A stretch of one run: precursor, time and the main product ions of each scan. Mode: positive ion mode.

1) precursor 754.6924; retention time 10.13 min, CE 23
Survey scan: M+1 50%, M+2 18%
Product m/z	I(rel)
94.8573	17.5
102.1278	100.0
184.0735	33.0
253.1220	16.1
362.2216	18.1

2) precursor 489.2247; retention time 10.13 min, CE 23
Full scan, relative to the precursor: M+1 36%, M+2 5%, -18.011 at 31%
Product m/z	I(rel)
70.8762	1.5
71.0869	1.7
264.1367	1.4
345.9946	1.9
377.1874	2.6
433.2513	2.9
489.2250	100.0

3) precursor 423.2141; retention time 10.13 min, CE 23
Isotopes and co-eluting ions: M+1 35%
Product m/z	I(rel)
70.9846	1.9
116.1224	1.6
133.0858	2.4
156.1314	1.6
189.2152	1.8
213.9683	1.9
249.9471	1.6
300.0369	1.8
423.2139	100.0

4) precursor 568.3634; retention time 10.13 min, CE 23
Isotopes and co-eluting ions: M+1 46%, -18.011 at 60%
Product m/z	I(rel)
60.4041	80.9
69.7247	76.1
76.4505	92.8
96.9889	93.3
108.5827	89.5
129.6305	86.3
164.4251	85.0
221.4073	100.0
288.6783	89.9
358.8589	86.0

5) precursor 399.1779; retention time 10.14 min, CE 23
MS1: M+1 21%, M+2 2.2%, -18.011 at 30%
Product m/z	I(rel)
116.1068	1.1
127.1117	0.6
134.1176	2.1
155.1429	0.7
380.3522	1.4
381.3550	1.3
399.1776	100.0

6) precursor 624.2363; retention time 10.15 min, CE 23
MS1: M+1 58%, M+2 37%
Product m/z	I(rel)
86.0677	55.4
111.0905	55.1
168.1405	70.8
239.0950	100.0
295.1044	64.1
369.7692	63.5
383.9527	60.9
392.3500	67.6

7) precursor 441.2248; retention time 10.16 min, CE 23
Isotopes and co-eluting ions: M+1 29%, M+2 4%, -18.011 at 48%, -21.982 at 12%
Product m/z	I(rel)
79.0077	0.8
202.8500	0.8
224.8859	0.7
280.0664	0.7
289.3282	0.8
311.0021	0.8
441.2245	100.0

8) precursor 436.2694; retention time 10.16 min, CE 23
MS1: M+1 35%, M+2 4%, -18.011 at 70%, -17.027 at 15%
Product m/z	I(rel)
52.2441	99.7
54.4874	87.3
56.1005	97.6
56.2052	98.5
62.5567	84.3
86.4499	85.1
87.6449	82.1
112.0856	84.4
167.6401	94.5
214.3122	98.6
277.4015	98.1
288.1115	90.5
373.7885	100.0

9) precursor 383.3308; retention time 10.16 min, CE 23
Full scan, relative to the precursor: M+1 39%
Product m/z	I(rel)
53.9585	1.1
65.9172	1.3
72.8995	1.1
155.1627	1.0
178.8555	1.4
198.8106	1.1
372.8259	1.3
383.3309	100.0

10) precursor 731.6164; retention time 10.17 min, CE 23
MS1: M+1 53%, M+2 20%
Product m/z	I(rel)
184.0729	3.5
270.0769	0.8
332.3095	0.8
417.7133	0.7
731.6156	100.0

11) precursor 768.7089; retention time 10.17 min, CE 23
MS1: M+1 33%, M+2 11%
Product m/z	I(rel)
83.0066	38.0
88.1120	68.7
102.1279	100.0
184.0731	65.0
274.0212	33.4
495.4042	45.3
709.4738	49.9
749.2838	32.7

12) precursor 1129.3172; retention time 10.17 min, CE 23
Product m/z	I(rel)
149.0450	19.3
221.0844	44.6
225.0435	18.3
239.0955	25.9
281.0522	22.5
299.0620	47.5
355.0702	100.0
356.0707	39.3
357.0685	22.5
359.0293	17.5
415.0374	23.6
429.0883	42.4
430.0898	39.0
431.0876	26.1

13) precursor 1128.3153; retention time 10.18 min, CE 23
Product m/z	I(rel)
149.0451	12.8
221.0844	31.0
225.0432	15.7
239.0948	23.3
281.0506	20.6
295.1040	16.2
299.0616	30.0
341.0192	9.7
355.0701	100.0
359.0282	25.6
369.1232	8.8
415.0363	18.2
429.0886	74.5
503.1066	10.4

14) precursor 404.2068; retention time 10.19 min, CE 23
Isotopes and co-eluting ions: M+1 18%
Product m/z	I(rel)
51.0605	77.4
175.9909	78.9
185.8935	100.0
254.1638	88.2
336.1189	87.3

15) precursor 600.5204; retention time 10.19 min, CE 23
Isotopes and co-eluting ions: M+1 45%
Product m/z	I(rel)
68.0431	100.0
85.9316	91.3
92.1022	97.7
119.0222	93.9

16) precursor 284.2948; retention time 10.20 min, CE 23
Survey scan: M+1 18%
Product m/z	I(rel)
284.2946	100.0

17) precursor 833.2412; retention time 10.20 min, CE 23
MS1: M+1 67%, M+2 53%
Product m/z	I(rel)
100.0417	14.8
102.1280	21.5
134.1089	11.7
142.0271	11.7
184.0734	97.7
196.0122	13.0
221.0843	18.5
281.0519	12.7
299.0626	42.8
355.0699	100.0
356.0709	64.8
430.0884	18.6
547.7363	14.6
590.1642	14.8

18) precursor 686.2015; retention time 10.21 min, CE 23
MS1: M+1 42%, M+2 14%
Product m/z	I(rel)
239.0953	15.4
299.0614	11.8
343.0175	7.6
355.0693	32.2
356.0710	25.3
357.0677	38.4
359.0276	30.1
360.0291	11.6
361.0269	31.3
429.0890	46.5
430.0891	37.7
431.0870	100.0
587.5015	9.2
686.2021	16.4

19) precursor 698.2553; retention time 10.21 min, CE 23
Product m/z	I(rel)
102.1276	86.9
202.0866	20.9
221.0844	30.8
239.0953	46.9
295.1030	35.1
299.0612	16.7
369.1215	34.8
397.3307	53.1
425.3635	32.5
453.3934	49.2
481.4246	49.0
509.4579	100.0
537.4874	64.6
622.2626	16.1

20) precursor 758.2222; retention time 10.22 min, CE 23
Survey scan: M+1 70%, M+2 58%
Product m/z	I(rel)
149.0451	14.2
167.0558	11.5
184.0731	48.2
221.0844	14.8
239.0952	15.7
281.0509	39.6
299.0616	100.0
341.0185	17.5
355.0699	49.6
359.0282	36.9
415.0370	54.8
429.0884	67.1
503.1075	68.7
758.2197	9.0

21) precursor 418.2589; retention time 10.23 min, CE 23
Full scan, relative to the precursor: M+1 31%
Product m/z	I(rel)
75.1021	44.8
137.8481	45.8
138.8711	50.9
173.0435	48.8
180.8185	44.6
248.0009	42.7
262.2475	46.5
289.8782	49.5
395.9424	45.7
395.9779	46.0
418.2578	100.0

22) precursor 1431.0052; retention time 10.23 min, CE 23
Product m/z	I(rel)
178.8742	68.6
415.1120	70.5
456.7097	73.0
561.4895	86.8
573.4891	78.9
585.3940	70.9
587.5036	93.9
601.5204	67.7
655.7026	70.3
708.8881	77.3
724.6642	72.0
1324.7545	100.0

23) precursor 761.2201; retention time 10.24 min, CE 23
Product m/z	I(rel)
184.0732	100.0
185.0768	2.9
299.0624	6.6
300.0621	3.1
301.0598	4.8
314.3843	2.1
357.0685	2.5
505.1074	2.4
506.1053	3.9

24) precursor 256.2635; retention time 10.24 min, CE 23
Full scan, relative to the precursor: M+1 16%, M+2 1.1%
Product m/z	I(rel)
256.1861	0.7
256.2633	100.0

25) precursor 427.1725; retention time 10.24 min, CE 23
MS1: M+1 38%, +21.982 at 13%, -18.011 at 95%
Product m/z	I(rel)
57.0700	3.3
78.0963	3.3
81.0695	4.3
291.7356	3.5
345.1626	3.3
403.0217	3.4
410.0887	3.4
427.1725	100.0

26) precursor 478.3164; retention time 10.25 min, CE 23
Product m/z	I(rel)
64.2609	91.4
64.3402	79.7
65.9216	92.9
92.8420	92.5
98.3821	86.9
105.5307	92.6
134.5997	93.5
145.4494	100.0
194.6972	84.8
281.6779	86.0

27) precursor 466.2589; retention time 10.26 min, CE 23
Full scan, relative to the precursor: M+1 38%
Product m/z	I(rel)
53.0139	60.8
72.0157	62.7
74.9048	65.6
220.9097	63.8
284.7385	62.7
299.7478	57.8
432.1872	100.0
448.6606	58.7

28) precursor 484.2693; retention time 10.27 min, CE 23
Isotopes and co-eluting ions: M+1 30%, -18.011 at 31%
Product m/z	I(rel)
129.1074	9.5
130.9888	9.4
133.0856	15.0
258.0772	10.7
263.0551	11.6
399.1777	17.0
467.3583	25.6
480.6829	9.7
484.2753	100.0

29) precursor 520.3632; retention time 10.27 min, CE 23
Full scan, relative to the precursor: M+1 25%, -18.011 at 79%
Product m/z	I(rel)
59.8889	76.4
103.9468	81.8
156.1427	100.0
210.9988	79.0
244.2941	76.3
247.0382	80.9
282.0523	83.2
311.8580	75.4
363.0167	85.3

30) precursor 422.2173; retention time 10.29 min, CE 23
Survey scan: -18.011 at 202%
Product m/z	I(rel)
101.9535	95.6
200.8838	96.1
205.0377	100.0
356.2443	88.8

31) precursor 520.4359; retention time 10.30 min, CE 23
Product m/z	I(rel)
62.9093	81.7
71.0826	88.7
87.9956	80.6
91.0232	77.5
291.8597	99.0
299.7196	82.9
322.3935	100.0
434.1682	91.3

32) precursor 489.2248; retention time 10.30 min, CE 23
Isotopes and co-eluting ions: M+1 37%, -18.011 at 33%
Product m/z	I(rel)
62.0222	1.5
63.0718	1.4
100.0481	1.3
162.1366	1.3
182.1757	1.4
418.9947	2.1
433.2503	2.0
439.9837	1.4
478.7035	1.6
489.2250	100.0

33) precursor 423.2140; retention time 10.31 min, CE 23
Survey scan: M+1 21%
Product m/z	I(rel)
67.0436	1.7
71.0847	1.7
130.0779	1.7
133.0860	2.4
193.7771	1.8
267.8946	1.7
352.2063	1.9
423.2139	100.0

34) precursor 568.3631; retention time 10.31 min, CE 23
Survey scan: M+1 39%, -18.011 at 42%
Product m/z	I(rel)
86.9676	93.5
87.8882	96.4
228.9298	97.5
325.3960	100.0

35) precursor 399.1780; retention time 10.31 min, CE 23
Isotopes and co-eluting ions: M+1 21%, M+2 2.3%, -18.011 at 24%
Product m/z	I(rel)
116.1069	1.4
134.1174	1.8
155.1427	0.7
380.3516	1.1
381.3542	1.0
399.1777	100.0

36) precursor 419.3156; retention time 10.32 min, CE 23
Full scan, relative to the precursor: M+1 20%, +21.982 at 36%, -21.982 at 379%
Product m/z	I(rel)
71.1007	51.8
105.0999	41.6
171.0478	47.3
176.7903	48.1
363.1748	100.0

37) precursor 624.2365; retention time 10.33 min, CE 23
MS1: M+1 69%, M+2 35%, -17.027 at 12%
Product m/z	I(rel)
96.8976	71.2
188.8286	84.7
239.0951	89.2
282.7077	69.1
295.1032	98.2
369.1197	100.0
387.9131	99.9
434.0436	77.9
496.2070	80.3
603.7326	73.9

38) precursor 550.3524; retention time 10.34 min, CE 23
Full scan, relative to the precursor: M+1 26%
Product m/z	I(rel)
70.1017	91.8
88.0849	100.0
151.0038	97.8
202.8383	90.6
220.2575	79.8
252.7342	83.5
510.3601	92.5

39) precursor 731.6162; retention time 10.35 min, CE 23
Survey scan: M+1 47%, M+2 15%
Product m/z	I(rel)
184.0728	2.0
731.6157	100.0

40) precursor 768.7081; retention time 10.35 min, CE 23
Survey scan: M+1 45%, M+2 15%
Product m/z	I(rel)
113.9484	34.8
127.0240	51.8
184.0732	100.0
402.3616	44.2
455.8334	48.1
524.6345	39.6
583.5533	46.0
709.4769	59.5

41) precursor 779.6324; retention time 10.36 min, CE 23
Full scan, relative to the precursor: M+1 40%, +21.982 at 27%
Product m/z	I(rel)
161.8867	4.1
184.0733	100.0
191.8539	5.0
290.1720	4.6
330.4077	4.3
493.7805	4.8
564.9687	5.5
779.6331	21.4

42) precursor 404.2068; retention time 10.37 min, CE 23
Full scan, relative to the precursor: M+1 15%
Product m/z	I(rel)
142.8405	96.8
174.9239	94.3
204.8592	100.0
244.1247	95.0

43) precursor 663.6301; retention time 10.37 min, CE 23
Product m/z	I(rel)
71.0854	1.6
95.0852	1.9
97.1010	2.0
202.0899	1.9
380.3510	3.3
381.3546	3.7
495.2653	14.6
496.2700	1.4
551.3278	43.3
552.3320	7.4
607.3402	1.3
607.3903	55.5
608.3935	12.4
663.6279	100.0

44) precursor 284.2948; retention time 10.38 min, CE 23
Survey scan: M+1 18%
Product m/z	I(rel)
284.2946	100.0

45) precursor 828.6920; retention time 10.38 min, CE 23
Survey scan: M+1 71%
Product m/z	I(rel)
111.8409	14.2
168.0349	15.0
184.0734	37.1
238.2540	11.7
241.9087	12.3
328.0289	13.3
397.2949	20.5
411.3099	19.5
413.2841	13.2
509.4560	100.0
523.4711	31.0
537.4868	29.4
643.5668	22.0

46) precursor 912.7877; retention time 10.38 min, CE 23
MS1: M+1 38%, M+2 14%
Product m/z	I(rel)
102.1277	100.0
184.0735	17.5
223.8453	6.6
357.2078	6.1
373.1500	6.7
456.9346	7.1
599.5028	8.0
613.8845	7.0
615.4964	6.9

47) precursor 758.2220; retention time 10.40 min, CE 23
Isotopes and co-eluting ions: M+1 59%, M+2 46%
Product m/z	I(rel)
149.0449	13.3
184.0733	47.9
221.0838	20.4
239.0949	21.3
264.2690	10.4
281.0511	40.8
295.1032	8.9
299.0616	100.0
341.0184	12.7
355.0700	46.3
359.0280	36.7
415.0364	43.0
429.0886	57.1
503.1076	47.5

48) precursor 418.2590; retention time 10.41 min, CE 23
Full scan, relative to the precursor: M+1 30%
Product m/z	I(rel)
55.9807	87.1
70.0076	85.4
117.0794	100.0
245.3082	83.5
245.8373	89.1
251.2621	86.0
280.2633	95.7
303.7794	88.8
418.2614	93.6

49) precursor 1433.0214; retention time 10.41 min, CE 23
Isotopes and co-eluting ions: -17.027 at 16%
Product m/z	I(rel)
296.3456	7.6
486.8136	7.4
561.4872	11.4
575.5036	94.0
576.5078	13.1
589.5179	100.0
603.5342	21.5
798.9850	7.1
1166.9001	8.4
1313.1323	10.3

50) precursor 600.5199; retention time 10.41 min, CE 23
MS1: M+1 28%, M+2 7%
Product m/z	I(rel)
107.9063	85.8
140.9359	85.2
141.0600	95.0
158.1416	95.9
170.9940	92.1
176.8328	100.0
229.2301	90.0
270.8244	81.0
391.9471	92.2
586.3743	94.2

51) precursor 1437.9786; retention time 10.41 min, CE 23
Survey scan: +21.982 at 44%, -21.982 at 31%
Product m/z	I(rel)
274.9695	75.0
561.4871	13.3
575.5031	68.0
589.5198	62.1
603.5341	14.7
656.9227	6.7
835.4506	21.6
849.4649	100.0
850.4704	8.2
863.4810	73.8
877.4993	21.7
938.6644	7.1
1359.8217	8.0
1437.9783	59.4

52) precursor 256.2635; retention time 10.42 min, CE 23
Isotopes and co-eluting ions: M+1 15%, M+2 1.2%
Product m/z	I(rel)
256.2632	100.0

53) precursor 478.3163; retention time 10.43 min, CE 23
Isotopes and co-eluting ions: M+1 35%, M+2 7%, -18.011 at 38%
Product m/z	I(rel)
142.9481	80.0
145.0940	87.0
254.2242	88.1
387.6510	100.0
390.8287	86.3

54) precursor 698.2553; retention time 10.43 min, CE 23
Product m/z	I(rel)
102.1277	100.0
142.9798	19.5
201.7686	19.5
221.0842	20.3
239.0952	38.2
274.7552	16.5
295.1037	55.0
369.1208	34.7
425.3640	31.6
467.1439	18.5
481.4230	23.4
509.4571	78.7
537.4875	62.7
592.1978	20.8

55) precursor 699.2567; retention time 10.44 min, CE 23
Product m/z	I(rel)
85.9616	12.9
102.1277	100.0
234.1034	12.4
397.3312	38.8
471.0285	13.0
481.4250	27.6
509.4553	66.1
510.4605	26.0
537.4891	24.6
538.4907	29.6
553.1315	13.7
579.5344	26.1
601.5150	49.6
661.9752	12.7

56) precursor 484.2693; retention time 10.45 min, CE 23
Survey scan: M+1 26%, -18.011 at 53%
Product m/z	I(rel)
52.9833	6.9
89.0597	14.9
133.0862	11.2
227.1503	7.4
253.7352	8.3
266.2729	7.5
303.8194	8.2
306.8650	8.8
334.1167	7.7
399.1779	19.5
467.3576	8.9
484.2742	100.0

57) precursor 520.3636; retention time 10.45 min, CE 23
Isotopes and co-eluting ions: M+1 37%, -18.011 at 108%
Product m/z	I(rel)
58.0114	86.6
62.0887	100.0
73.9137	88.7
86.9954	86.0
133.8708	98.8
139.1651	92.8
213.8270	79.8
279.7125	83.4

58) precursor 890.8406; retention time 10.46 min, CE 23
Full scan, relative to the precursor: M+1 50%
Product m/z	I(rel)
268.2635	100.0
269.0837	21.8
296.2957	57.1
297.2906	63.5
325.3224	31.3
328.2950	46.8
340.2970	56.6
352.2953	36.2
356.3287	35.9
368.3258	24.7
617.5129	28.5

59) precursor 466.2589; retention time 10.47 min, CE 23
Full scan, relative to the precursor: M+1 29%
Product m/z	I(rel)
90.9400	94.0
144.1363	91.2
149.8262	97.6
156.9039	94.0
227.2697	89.4
379.9581	100.0
395.1825	100.0
438.7406	96.1

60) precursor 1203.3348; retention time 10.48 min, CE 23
Product m/z	I(rel)
221.0841	60.3
225.0433	32.2
239.0950	58.8
281.0516	40.1
299.0617	93.3
300.0637	25.3
355.0702	100.0
356.0703	58.3
357.0667	41.0
359.0295	29.2
415.0374	27.6
429.0897	75.2
430.0891	40.2
431.0862	31.4

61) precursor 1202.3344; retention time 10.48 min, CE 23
Product m/z	I(rel)
149.0450	16.0
167.0556	8.8
221.0841	36.0
225.0430	23.7
239.0946	36.3
281.0511	24.4
295.1034	17.6
299.0617	68.5
341.0180	8.6
355.0698	100.0
359.0281	41.7
415.0362	25.3
429.0882	74.0
503.1078	18.6

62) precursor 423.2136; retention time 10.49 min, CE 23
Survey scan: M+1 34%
Product m/z	I(rel)
89.0596	2.2
207.9517	1.6
387.1893	1.5
423.2141	100.0

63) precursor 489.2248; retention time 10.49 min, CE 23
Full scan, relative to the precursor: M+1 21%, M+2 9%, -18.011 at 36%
Product m/z	I(rel)
57.9162	1.3
119.0080	1.6
137.9272	1.4
287.8534	1.4
303.9420	1.4
377.1876	1.6
424.0421	1.5
433.2498	3.3
436.7537	1.5
489.2255	100.0

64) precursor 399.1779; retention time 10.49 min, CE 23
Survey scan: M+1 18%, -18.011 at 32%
Product m/z	I(rel)
116.1069	1.2
134.1175	1.7
281.2446	0.5
380.3531	0.9
381.3550	1.1
399.1776	100.0

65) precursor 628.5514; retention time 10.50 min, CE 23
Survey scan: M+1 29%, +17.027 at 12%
Product m/z	I(rel)
75.0850	96.8
179.9651	95.9
215.9679	83.9
441.4742	100.0

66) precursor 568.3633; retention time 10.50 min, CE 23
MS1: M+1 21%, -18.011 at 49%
Product m/z	I(rel)
72.9054	56.6
102.8483	59.0
146.1352	60.4
326.2935	58.1
375.1120	54.2
423.3138	54.8
483.2730	100.0
500.8128	60.2

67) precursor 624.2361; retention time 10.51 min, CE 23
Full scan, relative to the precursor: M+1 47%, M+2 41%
Product m/z	I(rel)
74.9211	71.9
95.9931	56.4
217.0663	59.4
221.0849	87.7
246.2546	87.7
295.1032	79.0
369.1212	100.0
465.7524	60.2

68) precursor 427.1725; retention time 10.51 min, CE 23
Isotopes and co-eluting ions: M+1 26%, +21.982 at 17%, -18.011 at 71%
Product m/z	I(rel)
55.9767	3.3
81.0699	4.5
267.7474	2.9
320.3425	2.9
409.8692	2.9
427.1726	100.0

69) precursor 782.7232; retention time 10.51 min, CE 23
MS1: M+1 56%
Product m/z	I(rel)
102.1277	100.0
135.1790	11.5
148.0013	12.1
184.0739	36.2
200.9866	13.7
286.1820	12.8
368.0480	13.6
541.9191	15.0
597.5695	21.0
599.5010	15.1
610.1208	14.2
723.4979	33.8

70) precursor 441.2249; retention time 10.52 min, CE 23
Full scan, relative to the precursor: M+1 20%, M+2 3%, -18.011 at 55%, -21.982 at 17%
Product m/z	I(rel)
70.0658	0.8
85.9229	0.8
145.8847	0.8
158.2083	0.8
322.6664	0.8
342.2640	0.8
352.0151	0.8
397.8480	0.9
441.2245	100.0

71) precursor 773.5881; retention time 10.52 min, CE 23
Product m/z	I(rel)
106.1348	2.4
184.0732	100.0
190.9749	2.6
346.8119	3.1
366.9639	2.3
385.2754	5.2
528.5819	2.9
612.7846	2.8

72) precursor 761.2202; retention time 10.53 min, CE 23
Product m/z	I(rel)
184.0733	100.0
185.0772	4.6
281.0510	2.3
299.0626	3.2
300.0609	2.5
416.0354	2.0
504.1094	2.2
505.1037	2.1
506.1050	3.1

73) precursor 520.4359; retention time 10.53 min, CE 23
Product m/z	I(rel)
79.0249	56.6
118.8556	50.8
251.0227	52.7
261.8422	51.6
264.2693	100.0

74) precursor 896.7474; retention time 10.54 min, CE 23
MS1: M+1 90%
Product m/z	I(rel)
102.1276	100.0
107.9669	5.5
117.9458	4.7
235.0859	5.4
257.0463	4.7
400.9414	4.5
500.4610	4.7
567.9417	4.9
599.5033	12.1
857.1794	4.2
896.7393	20.4

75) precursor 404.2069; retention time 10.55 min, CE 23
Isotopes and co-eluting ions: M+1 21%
Product m/z	I(rel)
60.8200	97.1
63.9247	92.0
65.2687	90.0
69.6629	80.9
71.3269	87.4
78.3396	93.0
86.5469	100.0
87.3519	99.3
196.6181	88.3
224.3911	97.9
280.5199	85.5

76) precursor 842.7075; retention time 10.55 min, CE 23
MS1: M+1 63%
Product m/z	I(rel)
126.8262	17.3
139.0516	16.8
184.0733	27.5
219.0358	19.2
362.4137	19.6
411.3090	28.5
425.3270	48.9
495.4416	28.3
523.4711	100.0
537.4888	21.9

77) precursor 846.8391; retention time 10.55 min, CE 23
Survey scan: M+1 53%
Product m/z	I(rel)
184.0731	13.2
189.0119	6.3
358.4170	7.3
450.9381	6.3
562.5652	44.2
580.5767	25.7
590.5963	100.0
590.6506	9.1
602.1581	6.7
608.6078	59.1
661.6109	7.6
761.0848	7.1
828.8276	34.7
846.8411	15.9

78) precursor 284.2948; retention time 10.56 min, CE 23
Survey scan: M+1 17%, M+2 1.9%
Product m/z	I(rel)
284.2946	100.0

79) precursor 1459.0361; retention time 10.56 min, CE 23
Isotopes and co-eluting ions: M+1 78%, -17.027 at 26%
Product m/z	I(rel)
202.0655	27.4
215.9812	17.6
218.2461	15.4
414.4514	17.4
506.5260	18.4
575.5043	33.1
587.5040	28.7
589.5185	91.3
601.5175	100.0
603.5327	38.5
718.6368	16.7
802.2628	18.8

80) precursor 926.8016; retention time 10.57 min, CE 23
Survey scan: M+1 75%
Product m/z	I(rel)
102.1277	100.0
123.9886	2.9
129.8478	2.8
184.0739	11.3
223.1979	4.0
300.3691	3.1
364.9718	3.5
437.6937	3.0
490.5713	3.3

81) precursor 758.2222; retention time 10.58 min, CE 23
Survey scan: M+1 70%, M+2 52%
Product m/z	I(rel)
149.0451	13.3
184.0734	55.0
221.0844	17.9
225.0434	11.8
239.0947	18.8
281.0512	41.9
299.0616	100.0
341.0187	11.1
355.0699	45.5
359.0285	28.1
415.0372	40.1
429.0887	72.8
503.1076	64.6
758.2219	8.7

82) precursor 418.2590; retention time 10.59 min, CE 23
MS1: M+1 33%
Product m/z	I(rel)
83.9977	86.2
107.1195	92.0
109.9936	100.0
227.7594	90.2

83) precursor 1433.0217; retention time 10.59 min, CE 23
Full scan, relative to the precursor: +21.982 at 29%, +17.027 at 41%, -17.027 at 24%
Product m/z	I(rel)
305.2581	15.9
396.3585	15.7
424.8871	16.5
575.5013	95.6
576.5083	19.7
577.5081	22.2
589.5208	100.0
590.5197	28.3
603.4488	17.3
603.5311	30.2
605.5412	23.3
681.4769	15.9
1106.6399	15.8
1347.3586	17.6

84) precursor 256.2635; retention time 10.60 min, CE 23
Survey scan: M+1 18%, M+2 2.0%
Product m/z	I(rel)
256.2632	100.0

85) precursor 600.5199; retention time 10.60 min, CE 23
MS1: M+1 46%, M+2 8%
Product m/z	I(rel)
72.9762	93.4
85.9090	93.5
130.1220	94.9
225.8261	83.1
282.9627	100.0
300.3724	91.7
415.2545	98.8

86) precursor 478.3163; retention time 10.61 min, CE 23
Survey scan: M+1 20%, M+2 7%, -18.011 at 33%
Product m/z	I(rel)
53.0158	90.7
62.0465	98.2
68.0461	97.5
185.2123	82.4
209.7991	100.0
316.9137	92.8
457.5013	97.7

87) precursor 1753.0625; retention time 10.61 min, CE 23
Product m/z	I(rel)
167.5567	75.5
174.6511	84.0
217.3128	89.5
295.6310	70.5
416.7147	84.0
460.8240	80.8
499.6635	75.7
550.1595	84.1
575.0673	72.7
863.7765	82.5
1286.9951	92.5
1432.3195	100.0

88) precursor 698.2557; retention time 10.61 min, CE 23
Product m/z	I(rel)
101.9784	19.8
102.1276	100.0
221.0849	52.1
225.0422	29.1
239.0946	34.3
287.8097	19.7
295.1032	42.9
369.1234	35.0
397.3304	34.2
481.4247	32.2
509.4550	84.9
531.3830	24.5
537.4872	64.6

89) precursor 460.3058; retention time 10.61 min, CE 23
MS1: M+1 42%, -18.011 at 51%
Product m/z	I(rel)
75.0994	100.0
76.9678	85.4
97.1255	92.6
100.8987	92.6
149.9753	92.2
164.8421	87.5
282.7073	89.5

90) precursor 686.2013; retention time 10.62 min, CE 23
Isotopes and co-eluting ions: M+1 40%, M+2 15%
Product m/z	I(rel)
239.0953	11.2
341.0182	11.9
355.0693	41.0
356.0709	23.8
357.0679	31.0
359.0286	28.1
360.0296	19.2
361.0260	28.3
429.0883	55.3
430.0898	49.8
431.0867	100.0
587.5010	11.3
588.5002	13.6
686.2003	19.1

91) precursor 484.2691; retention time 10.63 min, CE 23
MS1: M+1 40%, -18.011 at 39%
Product m/z	I(rel)
57.9241	8.5
73.0647	9.5
89.0597	10.5
155.0953	7.9
164.1358	9.4
262.1194	9.9
337.8393	8.8
399.1778	16.5
467.3579	25.2
484.2737	100.0

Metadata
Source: Homo sapiens
Mass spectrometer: Thermo Orbitrap Exploris 240
Strain: HFF-hTERT fibroblasts
Treatment: HCMV infection (TB40/E-GFP)
Material: cultured fibroblast cells
Time: 48 hours post infection
Sample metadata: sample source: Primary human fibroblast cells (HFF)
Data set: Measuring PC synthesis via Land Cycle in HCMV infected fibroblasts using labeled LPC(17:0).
